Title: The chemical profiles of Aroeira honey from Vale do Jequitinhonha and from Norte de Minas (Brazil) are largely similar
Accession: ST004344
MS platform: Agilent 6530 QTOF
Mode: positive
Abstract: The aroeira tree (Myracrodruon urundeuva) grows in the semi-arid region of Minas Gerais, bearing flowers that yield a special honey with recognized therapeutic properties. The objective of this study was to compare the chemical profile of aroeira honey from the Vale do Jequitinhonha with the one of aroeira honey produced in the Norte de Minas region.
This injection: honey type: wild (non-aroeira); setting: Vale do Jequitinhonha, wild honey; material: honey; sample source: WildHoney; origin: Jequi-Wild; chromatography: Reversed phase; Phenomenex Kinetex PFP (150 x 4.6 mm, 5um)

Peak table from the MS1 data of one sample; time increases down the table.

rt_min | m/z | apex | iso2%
2.97 | 329.171 | 1.7e3 | -
2.97 | 244.941 | 1.7e3 | -
2.97 | 252.957 | 1.6e3 | -
2.97 | 182.967 | 1.3e3 | -
2.97 | 314.123 | 1.2e3 | -
2.97 | 367.171 | 1.2e3 | -
2.97 | 144.983 | 1.1e3 | -
2.97 | 129.070 | 1.1e3 | -
2.97 | 466.124 | 1.1e3 | -
2.98 | 130.993 | 2.5e3 | -
2.98 | 345.079 | 2.3e3 | -
2.98 | 411.090 | 1.6e3 | -
2.98 | 297.239 | 1.5e3 | -
2.98 | 395.173 | 1.4e3 | -
2.98 | 205.032 | 1.0e3 | -
2.99 | 332.972 | 1.6e3 | -
2.99 | 229.030 | 1.5e3 | -
2.99 | 513.048 | 1.3e3 | -
2.99 | 491.134 | 1.3e3 | -
2.99 | 295.033 | 1.2e3 | -
2.99 | 114.061 | 1.2e3 | -
2.99 | 442.191 | 1.0e3 | -
2.99 | 281.573 | 1.0e3 | -
2.99 | 466.134 | 1.0e3 | -
2.99 | 427.076 | 9.9e2 | -
2.99 | 301.049 | 9.9e2 | -
2.99 | 247.079 | 2.9e3 | -
2.99 | 272.114 | 1.7e3 | -
2.99 | 141.003 | 1.7e3 | -
2.99 | 150.078 | 1.5e3 | -
2.99 | 397.119 | 1.2e3 | -
2.99 | 448.143 | 9.8e2 | -
2.99 | 200.091 | 9.8e2 | -
3.00 | 265.023 | 3.0e3 | -
3.00 | 393.101 | 2.0e3 | -
3.00 | 287.073 | 1.8e3 | -
3.00 | 401.088 | 1.6e3 | -
3.00 | 432.156 | 1.3e3 | -
3.00 | 221.019 | 1.1e3 | -
3.00 | 271.041 | 9.4e2 | -
3.01 | 201.007 | 3.1e3 | -
3.01 | 451.028 | 1.5e3 | -
3.01 | 212.925 | 1.4e3 | -
3.01 | 261.026 | 1.1e3 | -
3.01 | 129.011 | 1.0e3 | -
3.01 | 290.121 | 1.0e3 | -
3.01 | 151.034 | 9.6e2 | -
3.02 | 231.047 | 2.3e3 | -
3.02 | 249.040 | 1.3e3 | -
3.02 | 333.118 | 1.3e3 | -
3.02 | 460.204 | 1.1e3 | -
3.03 | 415.078 | 2.1e3 | -
3.03 | 346.111 | 1.5e3 | -
3.03 | 154.091 | 1.2e3 | -
3.03 | 174.114 | 1.0e3 | -
3.04 | 409.129 | 1.3e3 | -
3.04 | 330.119 | 1.3e3 | -
3.04 | 451.034 | 1.2e3 | -
3.05 | 172.097 | 3.1e3 | -
3.05 | 112.084 | 1.6e3 | -
3.05 | 350.111 | 1.3e3 | -
3.05 | 511.154 | 1.2e3 | -
3.05 | 217.003 | 1.1e3 | -
3.05 | 414.139 | 1.1e3 | -
3.05 | 291.042 | 1.0e3 | -
3.05 | 427.070 | 1.0e3 | -
3.05 | 310.090 | 3.1e3 | -
3.05 | 216.981 | 1.8e3 | -
3.05 | 254.997 | 1.2e3 | -
3.05 | 477.140 | 1.2e3 | -
3.05 | 136.990 | 1.2e3 | -
3.05 | 299.070 | 9.9e2 | -
3.06 | 281.067 | 2.2e3 | -
3.06 | 270.097 | 2.0e3 | -
3.06 | 144.981 | 1.5e3 | -
3.06 | 302.087 | 1.1e3 | -
3.06 | 129.007 | 9.6e2 | -
3.07 | 332.969 | 1.8e3 | -
3.07 | 634.196 | 1.3e3 | -
3.07 | 218.104 | 1.1e3 | -
3.07 | 467.135 | 1.1e3 | -
3.08 | 332.095 | 1.4e3 | -
3.08 | 249.045 | 1.3e3 | -
3.08 | 318.151 | 1.2e3 | -
3.08 | 168.954 | 1.1e3 | -
3.08 | 208.059 | 1.1e3 | -
3.09 | 316.996 | 3.7e3 | -
3.09 | 312.107 | 1.7e3 | -
3.09 | 196.061 | 1.4e3 | -
3.09 | 146.021 | 1.3e3 | -
3.09 | 233.137 | 1.2e3 | -
3.10 | 256.082 | 2.5e3 | -
3.10 | 235.006 | 1.2e3 | -
3.10 | 438.130 | 1.2e3 | -
3.10 | 467.129 | 9.7e2 | -
3.10 | 156.102 | 3.1e3 | -
3.10 | 342.151 | 2.8e3 | -
3.10 | 109.051 | 2.0e3 | -
3.10 | 318.089 | 1.0e3 | -
3.10 | 175.921 | 1.0e3 | -
